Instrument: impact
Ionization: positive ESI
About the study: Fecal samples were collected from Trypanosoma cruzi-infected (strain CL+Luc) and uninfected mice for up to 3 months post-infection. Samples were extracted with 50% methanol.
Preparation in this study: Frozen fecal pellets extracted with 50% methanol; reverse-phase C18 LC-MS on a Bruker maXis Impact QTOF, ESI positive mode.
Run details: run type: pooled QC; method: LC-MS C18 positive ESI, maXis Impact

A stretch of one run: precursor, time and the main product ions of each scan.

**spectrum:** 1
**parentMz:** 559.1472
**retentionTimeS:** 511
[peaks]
117.0956=15
223.0651=58
224.0670=26
225.0450=23
227.0429=23
285.0068=18
287.0110=14
299.0632=22
300.0670=14
301.0637=30
355.0718=17
357.0721=49
358.0727=37
557.3643=100
$$$$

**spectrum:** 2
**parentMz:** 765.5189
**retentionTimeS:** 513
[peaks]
87.0490=28
99.0839=38
103.0422=29
108.0898=80
115.0794=40
117.0931=100
157.1081=30
157.1249=39
175.1366=85
233.1752=48
389.2538=30
579.3383=26
695.4186=31
753.4560=34
$$$$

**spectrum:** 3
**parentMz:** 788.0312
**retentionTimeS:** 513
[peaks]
99.0851=23
108.0902=50
115.0810=26
117.0950=100
133.0868=20
157.1231=36
175.1362=61
233.1803=29
255.1582=15
291.2141=18
389.2540=16
447.2964=42
448.2953=18
769.4901=22
$$$$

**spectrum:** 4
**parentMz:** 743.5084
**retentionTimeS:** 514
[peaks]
87.0478=43
99.0850=33
103.0423=32
108.0905=64
115.0791=56
117.0945=96
131.0745=34
175.1348=100
233.1793=61
313.2028=36
389.2540=41
419.2290=35
447.2964=43
477.2681=46
$$$$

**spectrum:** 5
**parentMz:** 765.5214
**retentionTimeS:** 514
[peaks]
87.0483=44
99.0835=29
108.0889=29
115.0768=37
117.0942=100
133.0869=28
137.1102=30
157.1103=30
175.1352=66
186.1250=31
233.1818=44
389.2507=37
447.3016=33
753.4468=28
$$$$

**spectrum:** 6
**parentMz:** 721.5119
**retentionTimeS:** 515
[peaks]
87.0470=56
99.0838=26
108.0881=51
115.0786=43
117.0943=100
137.1108=35
157.1246=45
175.1357=84
184.0770=21
233.1761=37
371.2440=23
664.1036=27
718.4699=24
719.5219=22
$$$$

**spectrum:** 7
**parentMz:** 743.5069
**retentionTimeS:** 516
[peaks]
87.0491=32
99.0839=57
108.0883=54
115.0785=35
117.0939=100
175.1366=91
215.1473=33
233.1779=43
313.2028=26
389.2534=44
477.2693=26
505.3342=30
621.4255=31
651.3902=28
$$$$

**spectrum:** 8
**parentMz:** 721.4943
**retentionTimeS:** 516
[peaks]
87.0483=30
99.0828=24
103.0415=27
108.0889=29
115.0793=22
117.0940=100
133.0878=27
157.1251=25
175.1354=67
184.0762=24
233.1764=36
389.2465=22
491.2830=16
718.4597=21
$$$$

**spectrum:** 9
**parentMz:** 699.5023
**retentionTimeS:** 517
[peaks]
87.0496=78
99.0832=29
108.0892=100
115.0784=43
117.0940=98
133.0874=38
157.1247=52
166.1331=31
175.1344=79
639.4243=30
639.7595=47
697.0829=31
697.4126=67
697.7473=37
$$$$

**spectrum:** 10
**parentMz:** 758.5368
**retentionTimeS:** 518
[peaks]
99.0835=30
108.0887=48
115.0792=32
117.0951=100
133.0896=35
157.1280=39
175.1362=90
233.1767=31
391.2355=28
447.2907=33
449.2658=31
681.4379=30
739.4822=26
755.4797=25
$$$$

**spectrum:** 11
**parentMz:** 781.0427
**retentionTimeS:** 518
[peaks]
87.0490=17
99.0868=20
101.0986=22
108.0913=24
115.0783=23
117.0935=61
131.0721=19
137.1114=23
157.1230=35
175.1353=50
233.1739=22
389.2529=17
505.3283=20
779.5012=100
$$$$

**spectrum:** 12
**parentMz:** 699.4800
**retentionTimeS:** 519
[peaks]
87.0468=28
108.0886=26
115.0786=37
117.0944=100
133.0900=30
157.1234=31
175.1352=51
233.1776=37
670.4594=67
670.9680=37
696.4500=29
697.0816=36
697.4337=49
697.7510=32
$$$$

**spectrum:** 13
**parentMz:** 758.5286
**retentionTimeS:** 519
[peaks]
99.0842=60
117.0945=98
131.0732=70
157.1119=46
157.1209=64
175.1361=84
186.1245=67
233.1798=100
389.2556=44
507.3183=62
681.4346=50
699.1148=53
739.4630=45
755.4836=48
$$$$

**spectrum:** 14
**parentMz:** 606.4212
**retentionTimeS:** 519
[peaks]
115.0766=49
117.0933=82
133.0909=64
175.1362=100
177.1133=81
233.1777=76
331.2139=49
369.3511=57
389.2517=50
437.2335=52
447.2988=55
603.4048=88
604.3684=64
604.4014=67
$$$$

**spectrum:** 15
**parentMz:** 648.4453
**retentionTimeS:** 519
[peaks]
115.0774=15
117.0952=10
449.2784=10
505.3240=10
535.3589=10
554.3784=10
612.4170=100
612.9138=55
613.4170=21
644.7451=15
645.0799=52
645.3694=14
645.4199=40
645.7438=39
$$$$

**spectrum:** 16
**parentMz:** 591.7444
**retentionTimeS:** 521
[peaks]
87.0480=32
117.0945=100
157.1066=53
175.1351=58
313.2047=39
331.2151=63
389.2537=69
437.2366=63
447.2894=60
448.2985=32
495.2737=36
505.3418=48
589.3682=53
589.6757=32
$$$$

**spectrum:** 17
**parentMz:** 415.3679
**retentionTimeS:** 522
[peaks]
111.1174=2
123.0827=5
151.0785=100
152.0823=11
165.0953=2
177.0934=6
191.1094=23
192.1117=2
205.1249=6
$$$$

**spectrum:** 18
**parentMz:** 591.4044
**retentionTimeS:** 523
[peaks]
99.0828=42
115.0794=76
117.0948=80
157.1310=50
175.1339=100
177.1158=52
331.2103=46
389.2574=42
447.2948=52
469.3011=48
487.3177=37
585.3665=43
588.6959=44
589.4023=67
$$$$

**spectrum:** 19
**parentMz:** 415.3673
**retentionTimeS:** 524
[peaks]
123.0830=5
151.0779=100
152.0813=11
177.0938=9
191.1098=36
192.1124=5
205.1249=6
291.1604=6
$$$$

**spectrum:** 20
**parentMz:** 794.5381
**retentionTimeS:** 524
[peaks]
87.0481=55
99.0845=45
108.0886=41
115.0792=29
117.0948=100
157.1253=50
175.1346=77
186.1280=36
233.1769=48
389.2499=27
405.2133=35
447.2918=27
505.3290=28
791.5059=35
$$$$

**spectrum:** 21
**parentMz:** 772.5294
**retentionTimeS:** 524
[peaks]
87.0484=60
99.0862=48
103.0430=29
108.0899=42
115.0786=41
117.0947=100
137.1107=36
147.0676=24
157.1253=64
175.1354=87
233.1773=63
389.2524=33
447.2987=30
651.3917=32
$$$$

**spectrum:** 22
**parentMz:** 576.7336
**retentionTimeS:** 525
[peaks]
87.0489=59
99.0837=57
101.0607=38
117.0948=100
133.0903=41
175.1343=49
389.2533=58
447.2798=48
573.3997=50
574.4343=63
$$$$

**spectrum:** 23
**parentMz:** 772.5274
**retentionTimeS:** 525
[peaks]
87.0500=26
99.0819=29
108.0894=74
115.0780=34
117.0937=93
157.1253=45
175.1360=100
186.1278=27
233.1746=37
389.2512=24
447.2926=41
651.3998=30
743.5009=28
767.4669=25
$$$$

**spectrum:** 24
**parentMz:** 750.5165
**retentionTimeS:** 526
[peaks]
87.0473=18
99.0855=12
108.0893=33
115.0768=13
117.0941=32
137.1097=14
157.1254=18
175.1363=21
233.1756=17
747.4868=80
747.8167=100
748.1508=75
748.4860=26
748.8213=17
$$$$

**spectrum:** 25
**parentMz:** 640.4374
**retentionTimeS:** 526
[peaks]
59.0570=38
115.0783=51
117.0931=100
133.0873=65
233.1717=35
347.2002=36
349.1876=40
447.2885=43
581.0475=42
637.4048=56
637.7336=45
638.0792=43
638.3866=43
638.7182=81
$$$$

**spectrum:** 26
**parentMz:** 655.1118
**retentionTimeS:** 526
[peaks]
87.0478=30
99.0848=30
108.0895=45
115.0801=57
117.0945=62
157.1250=52
175.1363=100
313.1967=33
447.2945=90
505.3349=34
600.7439=31
652.4133=29
653.0634=68
653.3931=44
$$$$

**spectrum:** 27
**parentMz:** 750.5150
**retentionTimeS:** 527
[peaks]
87.0480=11
108.0895=10
115.0774=9
117.0945=18
157.1234=10
175.1346=19
233.1751=11
375.1963=10
389.2538=14
747.4827=76
747.8211=100
748.1546=70
748.4848=42
748.8174=19
$$$$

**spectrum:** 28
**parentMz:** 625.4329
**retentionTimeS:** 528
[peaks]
87.0481=3
117.0943=4
133.0889=3
175.1409=3
331.9525=4
389.2515=3
393.9706=3
469.2822=2
477.9898=5
540.0032=11
558.0204=4
570.7253=3
622.0278=100
623.0302=33
$$$$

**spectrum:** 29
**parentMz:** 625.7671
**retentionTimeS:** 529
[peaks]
87.0478=12
115.0789=10
117.0944=18
133.0878=14
175.1330=17
389.2517=15
447.2991=17
540.0009=10
541.0085=16
597.3580=10
622.0300=76
622.7207=16
623.0320=100
624.0361=29
$$$$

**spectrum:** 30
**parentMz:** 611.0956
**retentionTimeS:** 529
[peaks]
87.0474=30
115.0770=29
117.0932=78
133.0894=57
157.1258=35
175.1360=67
233.1776=32
389.2459=52
447.2558=35
447.2895=48
505.3282=37
608.3772=40
608.7111=40
609.3417=100
$$$$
